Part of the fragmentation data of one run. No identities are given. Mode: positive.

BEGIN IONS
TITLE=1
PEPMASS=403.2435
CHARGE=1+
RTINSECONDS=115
123.133 8
169.063 8
197.143 8
271.009 10
283.191 20
284.287 8
315.231 8
326.391 15
329.082 24
343.115 17
357.140 19
358.318 9
359.208 11
367.190 19
368.277 11
384.353 18
385.326 100
386.187 73
END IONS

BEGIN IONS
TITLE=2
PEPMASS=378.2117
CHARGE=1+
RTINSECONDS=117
97.023 49
98.996 79
101.076 31
113.116 49
115.072 55
123.119 22
137.182 16
141.093 30
155.025 21
157.117 63
159.079 11
171.126 12
231.177 14
248.221 52
318.242 12
343.238 28
360.183 100
361.196 79
END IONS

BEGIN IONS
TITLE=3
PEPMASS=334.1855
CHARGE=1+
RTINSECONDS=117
97.128 35
99.083 12
101.104 31
109.068 15
111.130 13
113.066 25
123.129 14
131.083 12
149.082 23
156.978 18
167.128 11
169.146 22
171.071 28
215.130 8
290.228 7
299.219 13
316.234 55
317.171 100
END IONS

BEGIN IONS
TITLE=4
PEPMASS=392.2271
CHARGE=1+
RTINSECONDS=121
97.038 18
99.055 30
101.099 9
111.105 9
113.048 28
115.070 14
127.170 10
141.180 8
149.082 7
157.142 25
169.110 9
262.303 9
329.222 10
334.274 8
341.250 7
357.248 27
374.302 56
375.148 100
END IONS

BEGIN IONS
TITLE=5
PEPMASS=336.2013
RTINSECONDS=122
101.104 8
111.147 6
115.143 13
123.111 12
131.103 7
138.179 5
157.098 6
234.213 5
248.263 13
264.140 5
273.224 6
274.338 6
276.180 5
285.207 5
300.263 10
301.137 5
318.201 100
319.185 43
END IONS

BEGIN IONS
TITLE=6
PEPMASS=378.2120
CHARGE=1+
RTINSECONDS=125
96.986 39
99.104 60
101.026 21
111.148 24
112.996 34
115.143 49
123.123 33
131.025 12
139.105 18
141.097 36
157.105 47
171.190 17
231.046 16
248.184 34
301.135 13
343.296 28
360.139 100
361.231 76
END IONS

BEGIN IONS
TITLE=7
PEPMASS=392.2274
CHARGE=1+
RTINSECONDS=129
99.049 19
109.102 9
111.106 11
112.989 18
115.138 12
123.062 13
127.051 10
148.872 9
157.027 25
169.176 8
171.222 9
329.257 12
331.924 10
341.246 13
357.135 32
373.441 9
374.280 58
375.186 100
END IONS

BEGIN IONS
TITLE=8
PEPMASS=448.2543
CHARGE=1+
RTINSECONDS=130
97.110 10
99.069 14
111.067 8
113.028 13
115.044 13
123.094 15
125.085 7
141.082 9
157.076 15
169.083 23
187.051 9
204.115 11
318.192 32
371.165 15
385.326 9
413.202 29
430.325 35
431.226 100
END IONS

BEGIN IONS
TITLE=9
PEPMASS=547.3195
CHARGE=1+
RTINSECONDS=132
123.079 9
373.235 11
417.291 32
426.947 18
449.071 23
459.279 8
470.432 11
473.377 8
487.257 26
489.343 10
501.355 16
503.289 15
511.460 8
512.251 31
528.724 37
529.448 100
530.271 68
539.037 15
END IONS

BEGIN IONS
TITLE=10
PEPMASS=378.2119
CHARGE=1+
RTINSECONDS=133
95.099 12
97.088 35
99.005 48
109.101 18
113.047 31
115.026 36
123.122 26
139.110 14
141.010 29
155.151 13
157.180 52
159.141 12
169.172 10
248.215 26
343.219 23
360.124 80
361.144 100
369.223 10
END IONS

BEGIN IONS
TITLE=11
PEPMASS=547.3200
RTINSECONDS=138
245.151 6
269.003 8
417.220 31
459.263 12
470.396 7
485.351 9
487.229 16
489.277 15
501.347 9
503.257 12
511.349 11
512.332 13
515.267 12
528.638 22
529.333 65
530.192 47
538.615 8
547.318 100
END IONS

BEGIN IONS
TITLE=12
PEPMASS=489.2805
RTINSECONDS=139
255.103 10
357.175 9
359.201 15
375.230 9
401.072 13
415.250 11
429.346 13
431.290 9
443.216 9
444.315 10
445.283 16
453.201 16
454.171 17
457.217 15
470.302 12
471.276 100
472.266 65
480.810 78
END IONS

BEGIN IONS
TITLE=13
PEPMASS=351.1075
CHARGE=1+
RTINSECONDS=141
97.130 6
123.119 16
181.183 7
193.179 8
207.239 10
211.193 13
218.234 8
221.224 8
237.174 10
245.051 9
251.063 6
263.852 8
291.142 28
293.032 10
305.336 23
315.384 9
333.203 100
334.054 17
END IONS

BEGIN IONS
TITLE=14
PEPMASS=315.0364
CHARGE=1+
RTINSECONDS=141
187.228 5
219.071 12
255.153 6
269.295 7
279.255 3
283.064 100
284.150 3
287.150 34
297.108 64
298.236 3
END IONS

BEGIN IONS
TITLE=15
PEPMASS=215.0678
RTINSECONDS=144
71.073 7
83.065 19
97.012 10
101.087 23
119.069 100
137.002 3
164.999 11
183.004 3
185.106 2
197.031 5
END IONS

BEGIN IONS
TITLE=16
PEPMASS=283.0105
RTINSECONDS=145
89.064 47
123.069 9
133.078 87
137.169 4
155.150 4
169.085 6
177.110 79
195.155 23
205.127 7
221.163 13
223.168 10
225.159 12
229.253 6
237.194 20
239.142 17
241.126 14
247.215 15
265.110 100
END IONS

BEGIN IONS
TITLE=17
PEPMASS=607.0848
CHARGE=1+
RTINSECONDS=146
315.001 100
477.318 4
547.367 3
571.316 2
588.385 4
589.358 11
590.339 2
END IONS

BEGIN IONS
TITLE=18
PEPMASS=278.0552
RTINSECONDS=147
123.081 25
134.021 19
164.107 49
183.803 17
195.130 18
200.040 100
229.004 23
246.001 87
260.164 57
END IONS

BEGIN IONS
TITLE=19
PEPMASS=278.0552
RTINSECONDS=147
113.113 2
200.072 7
218.252 3
219.269 2
220.241 5
221.157 3
231.855 7
243.049 3
245.985 12
250.258 6
259.213 11
260.164 35
261.041 100
END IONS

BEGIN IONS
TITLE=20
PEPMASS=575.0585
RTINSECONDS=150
283.008 92
283.914 2
315.059 100
443.316 3
445.329 4
461.236 2
499.359 2
501.322 3
515.400 4
517.386 3
529.501 2
539.390 7
540.356 3
543.305 3
556.549 6
557.365 22
558.412 8
END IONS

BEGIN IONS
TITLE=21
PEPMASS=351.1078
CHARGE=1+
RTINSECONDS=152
123.069 37
136.961 8
154.149 7
178.182 6
181.077 11
189.166 9
207.129 11
219.141 15
237.243 32
249.161 7
273.298 9
289.178 10
291.188 52
293.225 42
305.319 20
315.246 10
319.102 32
333.253 100
END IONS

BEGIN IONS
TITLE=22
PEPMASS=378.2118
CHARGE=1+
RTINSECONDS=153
97.135 44
98.979 60
101.005 22
113.102 26
115.066 56
139.138 14
141.127 22
157.110 34
248.111 24
290.199 22
311.242 13
318.076 29
332.285 18
334.229 13
343.296 21
347.261 15
360.277 63
361.194 100
END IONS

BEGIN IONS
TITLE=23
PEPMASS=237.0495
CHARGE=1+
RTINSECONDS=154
109.120 5
113.143 4
118.947 7
123.077 8
141.084 4
151.188 3
163.113 5
167.086 3
175.228 3
177.170 16
179.164 19
181.199 4
195.152 6
201.114 7
205.041 34
209.208 5
218.211 6
219.169 100
END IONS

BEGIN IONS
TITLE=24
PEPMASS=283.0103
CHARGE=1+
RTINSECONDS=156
89.057 75
111.134 6
123.160 23
133.053 100
169.104 10
177.092 93
179.188 6
181.197 12
185.111 5
195.148 21
209.083 22
223.194 16
224.051 6
225.140 12
237.200 13
239.129 13
241.186 5
265.201 92
END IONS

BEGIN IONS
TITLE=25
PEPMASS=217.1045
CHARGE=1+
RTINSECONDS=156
95.124 6
99.025 15
103.025 8
109.129 13
119.103 26
121.033 42
135.023 9
155.186 18
156.977 11
158.057 19
161.030 13
171.175 7
173.145 94
175.192 33
181.043 10
183.040 6
189.180 19
199.097 100
END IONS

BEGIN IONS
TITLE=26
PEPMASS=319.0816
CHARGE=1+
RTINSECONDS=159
146.982 10
157.057 19
159.101 11
191.178 13
205.064 25
209.161 10
219.123 12
231.113 11
237.038 37
259.091 60
261.169 25
273.145 12
275.179 10
277.096 14
283.218 17
287.071 14
301.099 100
302.148 42
END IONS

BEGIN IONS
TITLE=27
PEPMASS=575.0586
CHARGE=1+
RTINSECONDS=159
255.178 6
282.991 94
313.177 5
315.021 100
369.210 6
385.204 6
411.069 9
443.245 7
445.237 11
475.309 5
487.321 7
492.400 5
493.110 27
515.227 11
517.175 10
531.050 10
556.657 8
557.371 12
END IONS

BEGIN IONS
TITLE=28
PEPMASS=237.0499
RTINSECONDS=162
104.068 5
109.113 7
113.067 3
118.990 6
122.994 18
137.098 6
164.136 3
177.219 16
179.172 24
181.176 4
191.148 14
193.227 3
195.076 6
201.168 9
205.010 30
209.252 6
218.168 5
219.138 100
END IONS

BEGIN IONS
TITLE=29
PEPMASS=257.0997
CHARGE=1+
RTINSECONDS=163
155.042 8
159.098 80
169.148 9
175.078 80
183.231 8
195.160 7
197.183 11
199.198 13
211.136 28
213.161 12
215.159 11
221.222 12
224.037 7
225.184 20
229.119 8
238.178 14
239.110 100
240.271 15
END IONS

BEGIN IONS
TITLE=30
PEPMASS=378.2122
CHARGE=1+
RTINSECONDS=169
97.017 40
99.078 45
101.102 20
113.024 31
115.074 43
123.032 23
141.080 20
155.178 18
157.103 48
248.194 27
278.299 13
318.268 24
342.223 15
343.229 39
345.993 13
350.289 12
360.241 100
361.153 71
END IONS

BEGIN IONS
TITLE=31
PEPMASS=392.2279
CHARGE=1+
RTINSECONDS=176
97.075 18
99.131 24
109.128 9
111.142 10
113.027 31
115.036 12
123.110 10
157.072 23
169.191 8
171.142 8
329.305 9
332.237 13
337.135 32
341.277 8
357.293 30
373.338 11
374.334 72
375.199 100
END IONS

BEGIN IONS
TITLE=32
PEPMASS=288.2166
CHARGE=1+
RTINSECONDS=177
85.021 23
88.097 2
106.121 14
111.143 2
123.131 4
127.075 7
211.152 2
227.166 5
229.116 100
253.173 5
270.163 21
271.126 38
END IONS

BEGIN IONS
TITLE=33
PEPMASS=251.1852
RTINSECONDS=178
58.994 15
109.087 8
117.099 43
123.068 29
125.086 6
137.122 4
151.113 4
163.090 6
175.160 43
187.128 6
191.145 21
193.099 25
195.140 6
205.189 13
209.116 36
215.124 17
223.117 6
233.141 100
END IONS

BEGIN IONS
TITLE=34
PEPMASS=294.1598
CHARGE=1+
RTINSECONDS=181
121.094 5
123.159 5
153.142 5
164.146 5
170.202 9
180.156 5
204.142 5
206.244 7
212.225 11
231.241 6
233.173 8
234.204 7
235.098 6
258.282 10
259.224 17
275.244 31
276.186 100
277.270 72
END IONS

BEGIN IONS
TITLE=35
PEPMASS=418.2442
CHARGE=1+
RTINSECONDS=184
97.064 100
101.061 48
113.059 96
123.041 71
123.081 78
153.943 64
242.863 49
248.956 53
274.136 47
333.099 53
401.262 61
END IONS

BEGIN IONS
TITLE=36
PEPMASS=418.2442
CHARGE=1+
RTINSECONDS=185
123.123 8
195.137 7
233.218 8
275.023 10
287.260 8
288.306 6
305.169 8
331.316 6
359.147 24
361.364 11
373.272 17
374.257 7
375.365 8
383.238 17
384.277 12
387.228 15
401.327 100
402.274 48
END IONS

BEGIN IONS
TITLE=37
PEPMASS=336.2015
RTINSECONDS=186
97.092 14
111.079 11
115.080 13
123.102 12
155.157 9
157.167 9
222.222 11
273.079 10
276.302 8
277.184 38
278.199 12
285.203 9
290.330 8
300.263 15
301.229 15
308.258 8
318.179 100
319.228 57
END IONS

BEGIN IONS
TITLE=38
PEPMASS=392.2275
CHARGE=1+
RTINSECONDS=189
97.096 14
99.076 25
111.047 13
113.057 29
123.081 10
125.152 8
141.061 7
157.038 21
169.107 7
262.208 7
329.146 11
332.274 11
337.026 55
341.261 9
356.133 11
357.196 35
374.269 52
375.140 100
END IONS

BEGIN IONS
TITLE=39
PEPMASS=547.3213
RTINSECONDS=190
211.032 9
343.150 10
357.184 15
361.126 8
417.163 50
449.126 16
459.307 10
470.431 14
487.170 24
489.379 14
501.448 11
503.287 11
511.306 11
512.270 23
515.368 17
528.716 34
529.456 100
530.262 52
END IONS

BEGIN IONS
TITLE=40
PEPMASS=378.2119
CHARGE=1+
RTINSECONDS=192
95.128 15
99.123 54
101.068 21
113.075 42
115.066 33
123.045 32
131.136 10
139.131 10
141.131 24
142.126 15
157.151 44
159.104 11
248.105 29
318.214 22
343.260 30
360.280 69
361.209 74
378.208 100
END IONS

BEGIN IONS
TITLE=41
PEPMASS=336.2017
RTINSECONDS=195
95.132 4
97.127 7
101.088 5
113.058 5
115.132 4
222.240 4
248.239 4
276.242 8
277.071 12
290.272 4
291.172 4
294.180 6
300.364 8
301.194 4
304.196 4
318.211 58
319.197 17
336.207 100
END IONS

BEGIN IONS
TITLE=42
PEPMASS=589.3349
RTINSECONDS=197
269.212 16
285.105 20
345.132 16
399.162 28
401.246 25
403.316 15
459.290 59
469.061 18
491.088 39
501.269 36
515.342 15
529.154 38
531.246 35
545.389 15
554.335 32
557.253 21
571.445 100
572.354 83
END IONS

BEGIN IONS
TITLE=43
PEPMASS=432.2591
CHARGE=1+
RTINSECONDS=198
216.159 14
217.156 13
218.270 7
319.121 8
321.126 11
322.975 8
335.114 7
345.151 12
373.140 21
375.221 11
377.069 23
387.316 15
388.275 11
389.291 8
397.404 9
398.264 10
415.309 92
416.244 100
END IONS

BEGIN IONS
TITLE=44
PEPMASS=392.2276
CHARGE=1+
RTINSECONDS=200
99.057 27
111.136 12
113.087 28
115.050 16
123.025 16
141.172 11
149.104 10
157.045 32
169.070 13
171.193 11
262.254 12
329.255 13
332.302 13
341.163 11
357.298 41
374.373 83
375.208 100
384.301 10
END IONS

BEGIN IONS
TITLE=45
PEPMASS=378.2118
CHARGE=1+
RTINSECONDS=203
99.072 87
111.107 39
113.057 42
115.073 46
123.091 38
141.136 23
142.120 12
151.149 14
155.071 18
157.095 50
231.159 18
248.265 22
290.242 12
318.292 17
342.676 14
343.303 17
360.321 74
361.264 100
END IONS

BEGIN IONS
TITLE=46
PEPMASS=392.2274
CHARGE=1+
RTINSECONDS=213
97.086 16
99.111 23
101.074 10
111.139 11
113.053 26
115.135 16
125.094 9
149.019 10
153.158 9
157.134 28
262.201 9
329.251 15
332.164 11
341.163 10
356.262 9
357.221 33
374.276 73
375.141 100
END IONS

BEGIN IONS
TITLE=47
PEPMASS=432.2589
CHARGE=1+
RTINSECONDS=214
97.054 3
99.053 4
111.066 4
113.062 8
123.083 4
127.100 3
157.143 4
171.089 4
227.146 3
302.122 4
355.273 5
369.239 4
381.258 5
387.166 50
388.017 3
397.249 13
414.415 12
415.263 100
END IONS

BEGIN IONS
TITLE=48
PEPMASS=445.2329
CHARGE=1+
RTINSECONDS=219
197.175 11
255.154 10
313.290 15
329.398 11
345.285 10
347.191 11
381.328 16
382.279 11
384.732 16
385.389 11
387.201 16
399.289 25
401.251 10
410.333 20
427.211 100
428.208 80
429.083 59
436.751 22
END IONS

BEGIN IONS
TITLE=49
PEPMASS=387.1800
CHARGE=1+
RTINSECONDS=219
97.044 4
105.071 100
109.053 3
119.059 7
127.014 18
137.086 3
145.039 4
203.136 2
233.137 6
245.154 5
255.140 3
263.034 16
265.121 10
281.077 47
331.126 6
341.263 3
369.158 13
370.212 5
END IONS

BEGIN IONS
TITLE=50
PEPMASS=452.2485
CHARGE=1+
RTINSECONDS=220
97.064 5
99.044 8
165.031 13
166.034 5
175.014 6
232.081 6
314.124 5
331.131 29
332.134 100
339.039 7
340.043 8
370.187 8
377.091 12
378.095 41
388.196 71
395.101 24
396.105 93
434.157 58
END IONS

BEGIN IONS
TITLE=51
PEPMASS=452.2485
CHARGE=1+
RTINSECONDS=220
99.011 11
113.125 8
123.035 7
157.056 7
322.227 6
364.323 5
388.203 66
389.340 5
392.259 10
395.096 31
396.115 100
406.323 9
407.292 5
417.276 7
433.485 27
434.211 87
435.261 25
443.679 5
END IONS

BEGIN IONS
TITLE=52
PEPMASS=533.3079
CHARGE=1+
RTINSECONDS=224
343.214 12
347.243 11
401.277 12
403.279 33
419.269 15
435.220 11
445.184 12
457.391 11
459.308 12
473.140 37
475.248 29
489.355 11
497.291 15
498.335 26
501.319 24
515.254 100
516.268 65
524.753 61
END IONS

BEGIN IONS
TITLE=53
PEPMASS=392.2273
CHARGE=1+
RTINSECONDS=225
97.130 24
99.057 36
111.045 18
113.061 28
115.120 18
123.166 17
125.076 11
149.078 13
157.114 37
169.096 12
171.155 13
262.231 12
329.147 13
356.382 12
357.209 46
373.374 18
374.420 85
375.175 100
END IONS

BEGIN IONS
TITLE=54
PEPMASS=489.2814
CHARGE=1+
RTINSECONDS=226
271.182 5
359.324 9
367.350 10
369.097 5
377.091 5
389.362 5
391.119 6
401.307 8
429.312 11
431.065 5
443.317 5
445.126 7
453.380 6
454.365 12
471.309 61
472.360 49
480.925 42
489.286 100
END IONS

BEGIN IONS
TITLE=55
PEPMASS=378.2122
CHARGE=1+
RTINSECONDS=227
97.054 34
99.036 80
101.139 43
109.074 18
113.149 36
115.110 59
123.160 26
139.147 25
141.152 21
142.114 21
155.142 20
157.186 56
231.173 17
248.151 45
343.220 36
359.650 16
360.323 63
361.110 100
END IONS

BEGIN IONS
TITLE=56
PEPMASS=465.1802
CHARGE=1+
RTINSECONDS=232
331.091 4
377.234 4
387.183 66
409.104 42
433.147 100
433.899 3
447.292 6
END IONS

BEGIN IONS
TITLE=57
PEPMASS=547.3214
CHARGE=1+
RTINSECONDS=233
228.880 10
285.151 9
374.346 9
416.506 9
417.323 48
449.143 11
459.355 12
470.388 11
487.190 14
489.287 19
503.376 11
511.223 11
512.324 23
515.255 12
528.698 17
529.404 100
530.328 85
538.578 16
END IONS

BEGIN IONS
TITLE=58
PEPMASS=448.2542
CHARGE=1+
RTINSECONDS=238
97.130 14
99.010 18
109.112 12
113.059 11
115.080 22
123.094 12
141.158 13
157.004 14
169.087 28
204.146 12
318.162 35
371.132 13
381.208 10
392.165 19
413.198 36
429.371 16
430.296 41
431.183 100
END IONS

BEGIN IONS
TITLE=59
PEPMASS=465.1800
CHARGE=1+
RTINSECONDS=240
331.137 4
377.080 3
387.181 62
409.116 41
433.169 100
447.356 3
END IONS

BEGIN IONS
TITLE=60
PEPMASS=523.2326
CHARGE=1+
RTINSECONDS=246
237.182 3
265.190 5
307.222 9
333.280 4
337.233 6
377.408 4
381.194 4
393.314 7
409.188 5
425.031 4
461.339 4
463.120 19
465.265 100
477.386 6
487.311 5
491.273 5
505.196 46
506.367 5
END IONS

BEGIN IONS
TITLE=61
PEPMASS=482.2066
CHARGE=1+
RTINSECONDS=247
123.039 4
237.095 5
295.207 3
349.275 4
351.030 6
352.274 5
393.217 3
419.287 4
421.407 4
422.331 8
423.331 5
424.274 5
446.333 6
447.279 4
463.416 11
464.338 29
465.242 100
473.743 3
END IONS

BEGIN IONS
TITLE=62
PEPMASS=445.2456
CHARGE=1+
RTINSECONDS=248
237.109 8
313.156 10
315.158 9
326.973 8
347.116 9
357.225 9
385.134 18
387.193 9
399.363 12
401.360 10
403.321 8
409.331 15
410.268 12
426.267 20
427.348 100
428.275 70
429.134 50
436.765 41
END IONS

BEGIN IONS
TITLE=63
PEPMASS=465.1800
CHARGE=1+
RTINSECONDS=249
331.143 4
377.095 2
387.187 65
409.101 44
433.153 100
433.790 3
END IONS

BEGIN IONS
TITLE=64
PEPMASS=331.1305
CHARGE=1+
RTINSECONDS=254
83.066 9
101.126 5
175.047 64
181.041 7
227.037 7
231.086 37
253.074 2
271.223 2
275.085 100
295.147 2
301.187 2
312.210 2
313.181 18
314.230 6
END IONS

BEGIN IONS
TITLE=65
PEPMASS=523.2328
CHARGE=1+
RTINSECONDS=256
253.230 6
265.035 5
295.148 4
337.113 5
359.325 4
365.112 5
377.269 4
379.245 4
393.345 4
409.296 4
421.338 6
425.025 4
435.245 5
463.264 10
465.220 100
491.377 5
504.797 15
505.526 21
END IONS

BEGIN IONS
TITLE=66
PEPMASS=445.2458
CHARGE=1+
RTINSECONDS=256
221.007 8
255.268 8
329.379 10
333.261 8
335.103 9
347.239 8
371.037 8
387.293 14
399.265 17
400.312 9
409.246 21
410.268 18
426.418 10
427.327 100
428.260 60
429.256 26
436.753 18
439.318 9
END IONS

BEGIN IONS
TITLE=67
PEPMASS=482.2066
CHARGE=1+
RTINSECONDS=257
237.136 2
349.313 2
351.251 3
352.404 3
393.239 2
394.221 2
421.357 4
422.319 4
423.157 2
424.301 3
447.375 4
463.408 8
464.510 20
465.232 100
END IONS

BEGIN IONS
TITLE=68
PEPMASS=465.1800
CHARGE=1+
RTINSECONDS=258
331.183 4
377.106 3
387.212 59
409.142 48
433.184 100
END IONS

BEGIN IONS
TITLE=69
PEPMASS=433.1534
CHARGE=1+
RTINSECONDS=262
147.012 2
321.060 18
347.112 4
377.084 100
388.235 2
415.282 3
END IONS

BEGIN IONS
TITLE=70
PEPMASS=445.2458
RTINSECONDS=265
239.219 10
255.230 8
313.361 7
325.248 8
329.193 8
357.208 17
385.116 18
387.235 12
399.224 16
409.282 17
410.259 14
411.345 8
417.292 12
426.504 12
427.267 100
428.235 64
429.212 36
436.773 24
END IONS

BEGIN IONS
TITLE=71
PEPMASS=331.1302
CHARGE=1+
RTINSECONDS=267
83.060 10
101.073 5
175.022 65
181.036 7
227.048 8
231.076 39
275.097 100
301.165 2
313.223 8
END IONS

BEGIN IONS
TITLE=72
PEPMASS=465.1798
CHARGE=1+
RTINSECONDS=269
331.168 4
377.100 2
387.163 61
409.092 24
433.118 100
433.768 2
END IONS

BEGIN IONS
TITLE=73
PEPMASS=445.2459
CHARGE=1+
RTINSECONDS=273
137.025 11
229.279 10
255.288 23
269.204 14
325.668 21
357.432 21
370.217 12
371.291 13
372.971 10
381.384 12
398.306 9
409.385 56
410.389 15
413.432 9
427.238 100
428.274 73
429.188 47
436.740 63
END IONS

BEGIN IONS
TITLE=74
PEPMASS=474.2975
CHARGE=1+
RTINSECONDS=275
109.070 4
123.074 6
139.097 4
157.115 5
169.077 4
209.170 5
255.174 5
387.183 34
397.195 9
411.110 6
423.148 6
429.277 4
438.454 6
439.244 25
455.325 10
456.319 26
457.249 100
465.656 5
END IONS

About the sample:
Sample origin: Homo sapiens
Mass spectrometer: LTQ Velos ETD
Clinical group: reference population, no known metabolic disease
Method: LC-MS/MS lipidomics positive mode
Material: blood plasma
Title: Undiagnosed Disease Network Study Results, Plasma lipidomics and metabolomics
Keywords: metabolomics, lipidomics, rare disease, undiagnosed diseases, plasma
